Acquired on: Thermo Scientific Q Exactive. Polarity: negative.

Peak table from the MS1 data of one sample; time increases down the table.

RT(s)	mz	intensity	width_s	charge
432	151.040	2.3e5	49	-
432	167.837	2.2e5	13	-
433	74.024	3.3e5	2	-
433	243.082	2.7e5	24	-
433	106.041	4.1e5	2	-
433	169.834	2.9e5	11	-
434	195.030	9.9e5	20	-
434	118.041	3.3e5	30	-
434	321.052	2.7e5	11	-
434	303.083	2.1e5	12	-
435	125.900	4.6e5	9	-
435	246.056	4.1e5	28	-
435	101.061	4.9e5	98	-
435	281.249	4.8e5	62	-
436	74.025	3.5e5	15	-
437	183.061	4.3e5	25	-
437	390.295	2.4e5	82	-
437	142.999	1.6e6	1	-
437	327.115	2.3e5	13	-
438	140.964	3.1e5	8	-
438	132.012	1.1e6	19	-
438	134.047	1.0e6	19	-
438	236.005	3.7e5	85	-
439	143.108	4.2e5	344	-
439	125.900	5.7e5	11	-
439	114.936	2.6e5	50	-
439	129.092	2.5e5	263	-
439	266.090	2.1e5	16	-
440	417.323	3.8e5	147	-
440	632.302	2.5e5	16	-
440	131.071	2.4e5	66	-
440	329.085	1.3e6	15	1
440	389.291	9.8e5	128	-
442	106.041	8.1e5	1	-
443	90.028	3.5e5	25	-
444	141.071	3.4e5	2	-
444	127.001	4.2e5	44	-
445	141.069	3.1e5	2	-
446	130.051	5.0e5	52	-
447	140.963	3.6e5	4	-
447	193.014	2.3e5	16	-
448	220.032	2.2e5	16	-
449	122.033	2.8e5	189	-
449	114.031	2.2e5	16	-
450	140.964	3.7e5	4	-
452	299.006	2.3e5	34	-
452	74.025	3.6e5	5	-
453	106.041	5.7e5	1	-
453	141.071	3.5e5	11	-
455	229.145	2.6e5	39	-
456	218.007	3.8e5	44	-
456	140.964	3.8e5	14	-
456	74.025	3.3e5	3	-
458	236.971	2.8e5	44	-
459	141.070	3.7e5	4	-
459	106.041	4.4e5	1	-
460	142.020	1.3e6	50	-
460	146.082	2.0e5	22	-
460	151.026	4.8e5	12	-
460	282.103	4.1e5	19	1
460	437.214	1.9e5	7	-
461	223.020	4.6e5	40	1
463	234.976	7.2e5	44	-
464	201.026	5.2e5	46	-
466	111.020	3.2e5	59	-
467	181.014	2.1e5	35	-
467	155.010	2.0e5	28	-
468	175.061	2.3e5	25	-
469	160.062	7.8e5	14	1
470	74.025	3.9e5	14	-
470	349.081	3.2e5	20	-
470	215.129	4.8e5	34	-
470	141.071	2.9e5	2	-
470	116.035	1.6e6	21	-
472	74.025	3.8e5	16	-
473	140.964	2.8e5	5	-
476	201.113	1.2e6	20	-
476	99.045	5.3e5	15	-
476	243.087	2.7e5	16	-
476	241.072	2.0e5	15	-
477	215.056	4.0e5	11	-
477	295.050	2.3e5	15	-
477	143.035	2.0e5	17	-
477	165.019	1.3e6	13	1
477	187.098	1.2e6	12	-
477	203.056	9.3e5	13	1
477	217.108	7.2e5	12	1
477	360.072	6.7e5	12	1
477	231.088	5.6e5	11	-
477	231.124	4.7e5	9	1
477	213.041	3.4e5	9	-
477	157.051	3.3e5	13	-
477	259.082	3.0e5	13	1
477	229.108	2.9e5	12	-
477	259.119	2.9e5	14	-
477	227.056	2.7e5	12	-
477	243.124	2.4e5	16	-
477	173.082	6.8e5	18	1
477	146.046	4.6e5	15	-
477	187.073	4.4e5	12	1
477	127.077	4.3e5	12	1
477	229.072	4.3e5	13	1
477	215.093	4.1e5	17	-
477	217.072	3.7e5	10	-
477	257.067	3.4e5	12	1
477	322.069	3.2e5	8	-
477	221.067	2.8e5	10	-
477	213.077	2.7e5	13	-
477	259.074	2.7e5	8	-
477	245.103	2.3e5	12	-
477	157.014	2.3e5	15	-
477	221.046	2.2e5	17	-
477	175.025	2.2e5	9	-
477	273.098	2.1e5	12	-
477	197.082	2.1e5	13	-
478	159.066	1.5e6	14	1
478	216.099	7.9e5	7	1
478	115.077	6.0e5	97	-
478	187.025	4.4e5	9	-
478	201.077	3.9e5	14	-
478	171.066	3.3e5	16	-
478	155.035	2.7e5	11	-
478	199.098	2.4e5	19	-
478	153.019	1.9e5	11	-
478	201.041	7.5e5	13	-
478	116.929	5.8e5	14	-
479	199.969	1.9e5	11	-
479	99.006	1.3e6	76	-
479	135.895	6.0e5	16	-
479	132.900	2.6e5	14	-
480	194.906	2.4e5	16	-
480	137.892	1.9e5	14	-
481	136.892	1.6e6	16	-
481	73.029	8.4e5	100	1
483	106.041	4.6e5	1	-
483	235.954	2.8e5	45	-
483	95.980	2.4e5	42	-
483	76.970	2.4e5	48	-
487	140.965	1.9e5	5	-
488	74.025	2.3e5	3	-
489	141.070	2.2e5	6	-
491	172.958	3.0e5	58	-
491	176.984	2.4e5	48	-
492	179.038	1.0e6	68	-
493	144.103	3.1e5	23	-
494	138.020	5.0e5	29	-
495	94.030	3.6e5	22	-
495	182.010	7.0e5	19	-
497	164.140	2.5e5	5	-
499	147.045	7.0e5	5	-
499	156.005	1.9e5	82	-
499	219.176	2.1e5	65	-
500	74.025	2.2e5	2	-
502	537.665	2.2e5	16	2
503	106.041	4.1e5	2	-
503	171.139	2.8e5	248	-
503	74.025	2.1e5	6	-
504	164.153	2.2e5	7	-
506	112.986	1.0e6	112	-
506	164.137	6.3e5	2	-
508	164.006	7.7e5	3	-
508	157.123	5.9e5	350	-
508	140.965	2.4e5	10	-
509	141.070	2.5e5	7	-
509	203.174	1.9e5	7	-
509	114.936	2.7e5	45	-
510	140.963	2.7e5	14	-
510	202.991	2.0e5	4	-
510	164.137	7.3e5	2	-
510	164.004	9.5e5	6	-
511	261.041	2.7e5	18	-
511	225.065	2.1e5	17	-
511	126.905	6.3e5	84	-
511	164.006	8.7e5	3	-
512	525.665	3.3e5	14	-
512	285.086	5.0e5	22	-
512	299.071	2.3e5	19	-
512	74.025	2.1e5	4	-
513	164.139	1.1e6	5	1
513	116.051	4.7e5	21	-
513	163.991	4.0e5	10	1
513	351.133	1.9e5	17	-
513	119.017	1.2e6	51	-
513	126.905	6.4e5	1	-
513	74.025	2.1e5	1	-
514	164.006	1.0e6	2	-
514	158.061	4.3e5	23	-
514	163.992	4.0e5	1	1
514	164.154	3.8e5	5	1
514	368.162	2.2e5	16	-
515	164.140	1.2e6	4	-
515	134.895	6.3e5	3	-
515	340.034	5.8e5	23	-
515	260.060	5.4e5	24	1
515	164.152	4.3e5	2	1
515	165.069	4.0e5	24	1
515	166.078	3.5e5	23	-
515	200.048	2.6e5	24	-
516	126.905	6.5e5	3	-
516	130.144	2.3e5	2	-
517	148.048	2.5e5	22	-
517	247.078	2.4e5	22	-
517	342.029	2.2e5	24	-
517	222.030	3.4e5	26	-
517	74.025	2.3e5	4	-
518	134.895	5.5e5	13	-
518	248.054	2.4e5	26	-
518	117.019	6.5e5	6	-
519	119.017	1.2e6	4	-
519	126.905	7.3e5	2	-
519	130.040	1.1e6	4	-
519	130.030	4.0e5	2	-
519	74.025	1.9e5	2	-
519	130.134	1.1e6	5	-
519	163.990	4.0e5	2	1
520	164.006	1.0e6	5	1
520	126.905	7.0e5	3	-
520	204.064	4.4e5	26	-
520	130.031	4.1e5	3	-
520	164.154	3.5e5	2	-
521	106.041	1.3e6	2	-
521	164.139	1.0e6	4	-
521	83.025	4.9e5	2	-
521	109.041	2.2e5	2	-
522	179.038	1.1e6	40	-
522	130.144	5.3e5	3	-
522	119.017	1.2e6	3	-
522	132.868	7.7e5	33	-
523	130.038	9.3e5	2	-
523	126.905	6.7e5	3	-
523	130.030	5.9e5	3	-
523	163.991	3.6e5	2	-
523	317.148	2.4e5	22	-
523	140.963	2.8e5	22	-
524	106.041	5.4e5	1	-
524	103.040	3.9e5	11	-
524	164.153	3.2e5	5	-
524	73.029	5.5e5	4	-
525	123.048	2.6e5	23	-
525	106.041	6.6e5	1	-
525	163.993	2.8e5	2	-
525	130.145	6.5e5	3	-
526	126.905	6.4e5	2	-
526	130.143	6.2e5	2	-
526	101.061	4.5e5	21	-
527	119.017	1.2e6	3	-
527	163.990	2.7e5	2	-
527	242.078	5.1e5	29	-
528	132.038	2.8e5	18	-
528	199.170	2.7e5	270	-
528	74.025	2.1e5	7	-
528	87.009	6.9e5	2	-
528	114.936	3.1e5	4	-
528	119.017	1.2e6	2	-
528	130.031	7.6e5	3	-
530	119.947	4.9e5	9	-
530	163.993	2.0e5	2	-
530	119.017	1.2e6	2	-
530	114.936	2.5e5	2	-
531	87.045	5.4e5	28	-
532	130.030	9.0e5	2	-
532	73.029	5.3e5	2	-
533	119.017	1.2e6	2	-
533	126.905	6.0e5	6	-
534	147.045	8.8e5	9	-
534	119.947	5.4e5	3	-
534	101.024	5.2e5	3	-
534	141.071	2.4e5	3	-
534	293.176	2.1e5	66	-
535	119.017	1.3e6	4	-
536	101.024	5.4e5	5	-
537	214.070	2.8e5	46	-
537	73.029	4.2e5	1	-
537	106.041	2.2e5	2	-
538	119.017	1.2e6	2	-
538	215.129	7.1e5	22	1
538	103.040	3.7e5	2	-
538	130.029	9.2e5	7	-
538	119.947	5.1e5	5	-
538	213.094	3.6e5	52	-
538	173.004	2.3e5	33	-
538	73.029	5.1e5	1	-
538	98.967	4.4e5	18	-
539	226.075	9.0e5	33	-
539	265.075	3.1e5	114	-
539	74.025	2.1e5	3	-
539	283.164	6.2e5	20	-
539	164.140	2.8e5	3	-
540	119.017	1.3e6	3	1
540	179.038	1.1e6	16	-
540	306.050	1.0e6	49	-
540	128.036	9.8e5	8	-
540	170.080	6.1e5	47	-
540	261.182	3.6e5	22	-
540	106.041	8.7e5	2	-
540	101.024	5.3e5	1	-
540	308.045	4.0e5	49	-
540	188.046	3.7e5	30	-
540	228.065	2.0e5	49	-
541	131.084	9.4e5	53	-
541	74.025	2.2e5	3	-
541	101.024	4.8e5	1	-
541	140.964	3.0e5	18	-
541	190.109	2.9e5	29	-
542	73.029	4.6e5	3	-
542	101.061	3.8e5	6	-
543	119.017	1.3e6	10	-
543	123.048	2.1e5	1	-
543	116.973	5.2e5	69	-
544	132.091	1.1e6	53	-
544	119.947	4.4e5	3	-
544	106.041	2.9e5	2	-
544	74.025	2.1e5	2	-
544	377.123	3.0e5	21	-
544	101.024	5.3e5	3	-
544	98.967	3.9e5	7	-
545	103.040	3.8e5	8	-
546	130.145	1.2e6	3	1
546	117.056	2.0e5	135	-
547	119.947	4.5e5	4	-
547	114.936	3.2e5	17	-
547	201.113	7.9e5	18	-
547	130.042	7.6e5	2	-
547	101.024	4.9e5	4	-
547	130.030	1.1e6	2	-
548	123.048	2.2e5	7	-
548	74.025	2.2e5	6	-
549	130.144	1.1e6	3	-
550	87.045	3.1e5	10	-
551	101.061	3.7e5	9	-
551	126.905	5.9e5	4	-
551	130.144	1.0e6	3	1
551	73.029	4.4e5	2	-
552	126.905	6.3e5	4	-
552	119.947	3.9e5	3	-
552	98.967	3.3e5	14	-
553	130.144	9.3e5	10	-
554	119.017	1.0e6	3	-
554	179.038	8.7e5	1	-
554	106.041	2.5e5	3	-
556	114.936	3.5e5	12	-
557	115.077	4.8e5	17	-
557	101.024	5.2e5	10	-
557	119.947	3.7e5	3	-
557	123.048	2.1e5	16	-
557	179.038	8.9e5	13	-
558	73.029	4.4e5	3	-
558	126.905	6.5e5	3	-
559	131.035	1.2e6	2	-
559	73.029	4.1e5	5	-
559	130.029	3.7e5	2	-
559	130.032	6.1e5	2	-
559	103.040	3.5e5	3	-
560	126.905	6.4e5	3	-
560	119.947	4.0e5	4	-
560	87.045	2.5e5	4	-
560	131.035	1.1e6	4	-
562	130.042	5.2e5	3	-
562	101.061	3.5e5	17	-
562	141.070	3.3e5	7	-
563	106.041	3.5e5	1	-
563	74.025	2.0e5	5	-
563	119.017	1.0e6	6	-
563	130.145	8.2e5	2	-
563	73.029	3.9e5	5	-
564	119.947	3.5e5	2	-
564	130.031	9.3e5	5	-
564	126.905	5.9e5	3	-
564	131.035	9.2e5	3	-
565	130.144	8.9e5	2	-
566	130.145	9.1e5	2	-
566	126.905	5.6e5	2	-
566	103.040	3.5e5	9	-
566	129.973	2.0e5	4	-
567	119.017	9.9e5	2	-
567	130.030	9.8e5	4	-
567	101.024	5.4e5	6	-
568	126.905	5.2e5	2	-
568	92.975	2.7e5	125	-
568	123.048	2.1e5	7	-
568	179.038	7.9e5	3	-
568	73.029	4.2e5	3	-
569	288.077	5.8e5	48	-
569	101.024	4.9e5	3	-
569	246.066	2.0e5	45	-
570	130.144	9.5e5	5	-
570	119.017	9.4e5	2	-
570	126.905	5.1e5	2	-
570	136.863	2.8e5	82	-
571	130.031	9.2e5	2	-
571	101.024	5.4e5	1	1
571	124.984	3.0e5	74	-
571	179.038	7.8e5	7	-
572	130.029	7.4e5	1	-
572	126.905	5.2e5	2	-
572	73.029	3.9e5	2	-
572	131.035	7.3e5	10	-
572	128.072	1.9e5	44	-
572	130.145	8.8e5	1	-
572	126.905	4.8e5	2	-
